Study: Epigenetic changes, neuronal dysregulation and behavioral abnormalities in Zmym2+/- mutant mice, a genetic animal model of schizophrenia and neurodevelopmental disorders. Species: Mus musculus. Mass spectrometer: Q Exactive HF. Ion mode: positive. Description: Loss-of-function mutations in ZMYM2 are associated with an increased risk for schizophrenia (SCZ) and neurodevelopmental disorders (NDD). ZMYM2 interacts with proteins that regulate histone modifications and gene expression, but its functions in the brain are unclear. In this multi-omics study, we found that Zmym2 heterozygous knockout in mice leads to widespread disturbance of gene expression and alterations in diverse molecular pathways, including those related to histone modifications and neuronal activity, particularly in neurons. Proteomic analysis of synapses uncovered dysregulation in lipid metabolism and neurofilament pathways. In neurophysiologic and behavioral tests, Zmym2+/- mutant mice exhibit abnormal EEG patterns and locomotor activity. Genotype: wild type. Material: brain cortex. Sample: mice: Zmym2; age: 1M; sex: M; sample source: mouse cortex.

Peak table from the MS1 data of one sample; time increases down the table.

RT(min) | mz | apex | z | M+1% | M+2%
6.29 | 74.097 | 3.3e5 | - | - | -
6.29 | 748.527 | 3.2e5 | - | - | -
6.29 | 308.091 | 3.0e5 | - | - | -
6.29 | 570.283 | 2.2e6 | 1 | 30 | 6
6.29 | 112.051 | 1.9e6 | 1 | 5 | -
6.29 | 111.092 | 1.1e6 | - | - | -
6.29 | 163.978 | 6.7e5 | - | - | -
6.29 | 768.553 | 4.7e5 | - | - | -
6.29 | 86.060 | 3.0e5 | - | - | -
6.30 | 116.107 | 2.0e6 | - | - | -
6.30 | 284.099 | 7.2e5 | - | - | -
6.30 | 127.073 | 4.5e5 | - | - | -
6.30 | 145.986 | 3.6e5 | - | - | -
6.31 | 130.050 | 1.3e6 | - | - | -
6.31 | 147.077 | 8.9e5 | - | - | -
6.31 | 198.098 | 6.5e5 | - | - | -
6.31 | 156.138 | 4.2e5 | - | - | -
6.31 | 100.076 | 2.3e6 | - | - | -
6.31 | 152.057 | 3.8e5 | - | - | -
6.31 | 265.082 | 4.8e5 | 1 | 15 | -
6.31 | 176.056 | 4.6e5 | - | - | -
6.31 | 84.044 | 4.5e5 | - | - | -
6.32 | 198.038 | 8.8e5 | - | - | -
6.32 | 134.045 | 7.8e5 | 1 | 5 | -
6.32 | 198.186 | 1.7e6 | - | - | -
6.32 | 125.084 | 2.9e5 | - | - | -
6.33 | 101.071 | 2.2e6 | - | - | -
6.33 | 112.051 | 1.5e6 | - | - | -
6.33 | 103.956 | 3.6e5 | - | - | -
6.33 | 147.077 | 7.5e5 | - | - | -
6.33 | 104.071 | 4.1e5 | - | - | -
6.33 | 159.028 | 3.8e5 | - | - | -
6.34 | 165.114 | 2.2e6 | - | - | -
6.34 | 383.116 | 1.2e6 | 1 | 12 | -
6.34 | 111.092 | 1.1e6 | - | - | -
6.34 | 187.079 | 3.6e5 | - | - | -
6.34 | 204.056 | 2.7e6 | 1 | 3 | -
6.34 | 101.071 | 2.6e6 | - | - | -
6.34 | 244.079 | 1.6e6 | 1 | 12 | -
6.34 | 219.027 | 1.2e6 | 1 | 6 | 9
6.34 | 114.067 | 9.7e5 | - | - | -
6.34 | 504.307 | 7.1e5 | 1 | 29 | -
6.35 | 198.038 | 1.4e6 | - | - | -
6.35 | 221.092 | 9.8e5 | 1 | 15 | -
6.35 | 87.055 | 5.5e5 | - | - | -
6.35 | 100.076 | 2.3e6 | - | - | -
6.36 | 87.055 | 6.6e5 | - | - | -
6.36 | 199.108 | 4.0e5 | - | - | -
6.36 | 125.084 | 3.1e5 | - | - | -
6.36 | 255.059 | 2.8e5 | - | - | -
6.37 | 245.074 | 4.0e5 | 1 | 10 | -
6.37 | 198.038 | 1.2e6 | 1 | 9 | -
6.38 | 116.107 | 2.5e6 | - | - | -
6.38 | 194.093 | 1.1e6 | - | - | -
6.38 | 159.028 | 7.4e5 | 1 | 7 | -
6.38 | 291.070 | 6.8e5 | 1 | 13 | -
6.38 | 265.089 | 3.6e5 | - | - | -
6.38 | 365.105 | 3.5e5 | 1 | 18 | -
6.38 | 207.124 | 3.1e5 | - | - | -
6.38 | 159.028 | 7.2e5 | 1 | 7 | -
6.38 | 307.044 | 3.5e5 | - | - | -
6.39 | 74.097 | 3.2e5 | 1 | 7 | -
6.39 | 125.071 | 5.7e5 | - | - | -
6.39 | 97.076 | 4.5e5 | - | - | -
6.40 | 159.028 | 7.2e5 | - | - | -
6.40 | 125.084 | 3.2e5 | - | - | -
6.41 | 454.293 | 2.9e6 | 1 | 24 | 4
6.41 | 177.102 | 5.4e5 | - | - | -
6.42 | 160.076 | 1.8e6 | - | - | -
6.42 | 198.038 | 3.1e5 | - | - | -
6.42 | 154.072 | 3.0e5 | 1 | 10 | -
6.42 | 306.264 | 2.8e5 | 1 | 22 | -
6.43 | 166.098 | 5.5e5 | - | - | -
6.43 | 161.079 | 3.3e5 | - | - | -
6.43 | 146.981 | 1.7e6 | - | - | -
6.43 | 196.170 | 9.9e5 | - | - | -
6.43 | 182.985 | 4.3e5 | - | - | -
6.44 | 165.114 | 2.1e6 | - | - | -
6.44 | 194.093 | 1.2e6 | - | - | -
6.44 | 116.107 | 2.9e6 | - | - | -
6.44 | 177.102 | 1.9e6 | 1 | 10 | -
6.44 | 198.186 | 1.9e6 | - | - | -
6.44 | 87.055 | 7.2e5 | - | - | -
6.44 | 128.018 | 5.7e5 | - | - | -
6.44 | 159.113 | 5.7e5 | - | - | -
6.44 | 154.073 | 3.8e5 | - | - | -
6.45 | 125.071 | 5.8e5 | - | - | -
6.45 | 130.050 | 5.3e5 | - | - | -
6.45 | 166.098 | 5.2e5 | 1 | 13 | -
6.45 | 118.087 | 3.1e5 | - | - | -
6.46 | 196.170 | 9.9e5 | - | - | -
6.46 | 123.056 | 4.8e5 | - | - | -
6.47 | 125.084 | 3.7e5 | - | - | -
6.48 | 74.097 | 4.0e5 | - | - | -
6.49 | 111.092 | 1.5e6 | 1 | 7 | -
6.49 | 125.108 | 4.2e5 | - | - | -
6.50 | 196.170 | 1.0e6 | - | - | -
6.50 | 199.108 | 4.2e5 | - | - | -
6.50 | 145.097 | 4.1e5 | - | - | -
6.50 | 100.076 | 2.2e6 | - | - | -
6.50 | 125.091 | 2.1e6 | - | - | -
6.50 | 198.185 | 1.8e6 | - | - | -
6.50 | 97.076 | 4.8e5 | - | - | -
6.51 | 181.097 | 3.2e5 | - | - | -
6.51 | 87.055 | 6.1e5 | 1 | 4 | -
6.52 | 196.170 | 9.7e5 | - | - | -
6.52 | 123.056 | 4.1e5 | - | - | -
6.52 | 141.959 | 2.8e5 | - | - | -
6.52 | 130.050 | 7.2e5 | - | - | -
6.53 | 151.075 | 2.7e5 | 1 | 11 | -
6.53 | 194.093 | 1.0e6 | - | - | -
6.53 | 159.113 | 4.9e5 | - | - | -
6.54 | 100.076 | 2.1e6 | - | - | -
6.55 | 196.170 | 9.9e5 | - | - | -
6.55 | 123.056 | 3.9e5 | - | - | -
6.56 | 159.113 | 4.8e5 | - | - | -
6.56 | 158.027 | 3.6e5 | - | - | -
6.56 | 230.140 | 2.9e5 | - | - | -
6.56 | 100.076 | 1.8e6 | - | - | -
6.56 | 794.606 | 4.5e5 | 1 | 48 | -
6.57 | 116.107 | 2.4e6 | - | - | -
6.57 | 111.092 | 1.2e6 | - | - | -
6.57 | 194.093 | 5.8e5 | - | - | -
6.57 | 146.980 | 6.2e5 | - | - | -
6.57 | 159.113 | 3.5e5 | - | - | -
6.58 | 184.074 | 4.9e5 | - | - | -
6.58 | 125.091 | 1.2e6 | - | - | -
6.58 | 790.574 | 9.8e5 | 1 | 50 | -
6.59 | 101.071 | 2.3e6 | - | - | -
6.60 | 331.259 | 3.0e5 | 1 | 19 | -
6.61 | 114.066 | 2.2e6 | 1 | 6 | -
6.61 | 766.574 | 7.3e5 | 1 | 51 | 12
6.62 | 100.076 | 1.1e6 | - | - | -
6.62 | 89.617 | 2.9e5 | - | - | -
6.63 | 100.076 | 1.2e6 | - | - | -
6.63 | 184.073 | 8.5e5 | - | - | -
6.64 | 89.617 | 4.4e5 | - | - | -
6.65 | 227.125 | 2.7e6 | - | - | -
6.65 | 205.097 | 2.3e6 | 1 | 12 | -
6.65 | 115.070 | 1.2e6 | 1 | 6 | -
6.65 | 188.071 | 1.0e6 | 1 | 13 | -
6.66 | 796.585 | 6.1e5 | 1 | 51 | 14
6.66 | 792.589 | 4.8e5 | - | - | -
6.66 | 115.064 | 3.6e5 | - | - | -
6.66 | 86.951 | 2.8e6 | - | - | -
6.66 | 448.342 | 4.2e5 | 1 | 30 | 10
6.67 | 195.640 | 8.3e5 | 2 | 12 | -
6.67 | 195.643 | 6.1e5 | 2 | 17 | -
6.67 | 87.062 | 1.5e6 | - | - | -
6.67 | 780.554 | 1.4e6 | 1 | 44 | -
6.67 | 184.074 | 9.1e5 | - | - | -
6.67 | 116.107 | 5.4e5 | - | - | -
6.67 | 195.891 | 4.1e5 | - | - | -
6.67 | 87.174 | 3.7e5 | - | - | -
6.67 | 783.606 | 3.0e5 | 1 | 19 | -
6.67 | 195.894 | 2.8e5 | - | - | -
6.68 | 100.076 | 1.2e6 | - | - | -
6.68 | 768.590 | 1.1e6 | 1 | 49 | 13
6.68 | 87.398 | 7.5e5 | - | - | -
6.68 | 86.951 | 2.5e6 | - | - | -
6.68 | 86.952 | 1.6e6 | - | - | -
6.68 | 87.063 | 1.2e6 | - | - | -
6.68 | 428.373 | 6.2e5 | 1 | 31 | -
6.69 | 87.622 | 1.5e6 | - | - | -
6.69 | 115.070 | 9.3e5 | - | - | -
6.70 | 136.048 | 3.6e5 | - | - | -
6.70 | 111.092 | 3.3e5 | - | - | -
6.70 | 288.290 | 5.0e5 | - | - | -
6.70 | 87.622 | 2.2e6 | - | - | -
6.70 | 84.508 | 1.4e6 | - | - | -
6.70 | 87.734 | 1.0e6 | - | - | -
6.70 | 87.398 | 9.1e5 | - | - | -
6.70 | 744.591 | 8.4e5 | 1 | 54 | -
6.70 | 197.152 | 5.8e5 | - | - | -
6.70 | 87.399 | 5.3e5 | - | - | -
6.70 | 87.510 | 4.4e5 | - | - | -
6.70 | 197.155 | 3.9e5 | 2 | 15 | -
6.70 | 87.174 | 3.7e5 | - | - | -
6.70 | 87.511 | 2.8e5 | - | - | -
6.70 | 197.403 | 2.7e5 | - | - | -
6.71 | 87.623 | 1.2e6 | - | - | -
6.71 | 87.735 | 6.1e5 | - | - | -
6.71 | 116.107 | 5.9e5 | - | - | -
6.71 | 426.358 | 8.1e5 | 1 | 30 | -
6.72 | 84.619 | 1.9e6 | - | - | -
6.72 | 100.076 | 1.1e6 | - | - | -
6.73 | 774.600 | 2.0e6 | 1 | 48 | 16
6.73 | 146.093 | 9.3e5 | - | - | -
6.73 | 761.623 | 6.8e5 | - | - | -
6.73 | 772.583 | 3.7e5 | - | - | -
6.75 | 190.144 | 2.2e6 | 2 | 12 | -
6.75 | 190.395 | 1.0e6 | - | - | -
6.75 | 761.546 | 9.7e5 | 1 | 22 | -
6.75 | 84.731 | 8.6e5 | - | - | -
6.75 | 718.575 | 8.6e5 | 1 | 46 | 12
6.76 | 84.620 | 2.3e6 | - | - | -
6.76 | 190.147 | 1.6e6 | 2 | 16 | -
6.76 | 190.398 | 7.3e5 | - | - | -
6.77 | 84.284 | 2.7e5 | - | - | -
6.78 | 746.570 | 1.5e6 | - | - | -
